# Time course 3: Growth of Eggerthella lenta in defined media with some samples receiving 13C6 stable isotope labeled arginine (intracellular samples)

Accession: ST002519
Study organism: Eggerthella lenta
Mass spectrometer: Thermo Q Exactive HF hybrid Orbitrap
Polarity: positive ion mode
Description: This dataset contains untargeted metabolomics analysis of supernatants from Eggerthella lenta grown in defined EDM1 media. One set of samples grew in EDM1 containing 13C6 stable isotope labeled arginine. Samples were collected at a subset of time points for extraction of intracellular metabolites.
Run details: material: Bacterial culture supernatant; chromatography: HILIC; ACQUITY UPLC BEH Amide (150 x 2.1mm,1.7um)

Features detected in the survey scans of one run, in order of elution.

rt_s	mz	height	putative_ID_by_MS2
62	98.0965	1.2e7
62	72.0809	4.9e6
63	141.9587	1.0e8
63	158.0271	1.2e7
63	139.9634	6.2e6
63	246.8624	4.6e6
63	399.3947	4.2e6
63	336.3262	3.8e6	C22H42NO+
63	142.9591	2.2e6
63	318.7924	1.8e6
63	95.9735	1.6e6
63	538.7232	1.3e6
63	98.9614	1.2e6
63	230.0636	1.0e6
63	100.9320	9.5e5
64	460.2697	1.7e8	C26H38NO6+
64	144.9822	6.0e7
64	432.2385	3.3e7
64	287.8890	2.6e7
64	415.2118	1.8e7
64	488.3011	1.1e7
64	159.9693	9.4e6
64	328.9156	6.9e6
64	184.9857	6.9e6
64	105.9539	4.4e6
64	121.9663	3.3e6
64	119.0856	3.1e6
64	285.8937	3.0e6
64	186.9811	2.6e6
64	433.8194	2.3e6
64	392.7926	1.7e6
64	359.8189	1.7e6
64	140.9959	1.5e6
64	123.9645	1.4e6
64	264.8731	1.4e6
64	145.9545	1.2e6
64	286.8918	1.1e6
64	364.7977	1.0e6
64	355.0412	1.0e6
64	515.1370	9.4e5
64	291.8846	9.2e5
64	326.9204	8.6e5
64	281.1383	8.3e5
64	228.1961	2.4e6
64	256.0065	1.7e6
64	273.2538	1.4e6
64	132.0479	1.3e6
64	194.0847	1.2e6
64	258.0049	8.7e5
65	87.0917	1.7e6
65	280.2636	8.6e5
65	343.3321	8.0e5
66	343.9516	1.5e6
66	214.1453	7.8e5
66	384.9781	7.8e5
66	171.1493	7.8e5	C9H19N2O+
66	74.0965	6.3e7
66	341.2802	1.1e7	CUDA (internal standard), C19H36N2O3 [M+H]+
66	232.1543	1.9e6
66	352.3212	1.3e6
66	277.2124	1.1e6
66	372.3475	9.9e5
66	386.3265	8.6e5
66	431.3847	7.9e5
67	182.9853	5.8e7
67	178.1075	9.0e6	C7H16NO4+
67	113.9638	8.6e6
67	244.1910	7.6e6
67	116.0707	7.2e6
67	98.5121	6.6e6
67	138.9955	5.7e6
67	226.1803	5.0e6
67	139.9880	2.3e6
67	72.9372	1.8e6
67	110.0201	1.8e6
67	289.2488	1.7e6
67	223.9883	1.3e6
67	89.5068	1.2e6
67	230.2477	8.0e5
67	186.1491	7.6e5
67	130.1592	7.2e5
68	214.0896	3.9e8
68	231.1164	2.4e7
68	158.0271	1.8e7
68	118.0652	1.1e7
68	141.0006	7.1e6
68	180.9899	3.7e6
68	212.0744	2.6e6
68	77.0389	2.0e6
68	163.1330	1.5e6
68	181.9885	1.4e6
68	141.9834	8.9e5
68	230.1755	8.7e5
68	124.0871	8.0e5
68	210.0588	7.5e5
68	212.1649	7.2e5
68	302.2693	7.0e5
68	86.0965	9.9e5
69	196.1698	3.2e7	C12H22NO+
69	198.1854	1.3e7
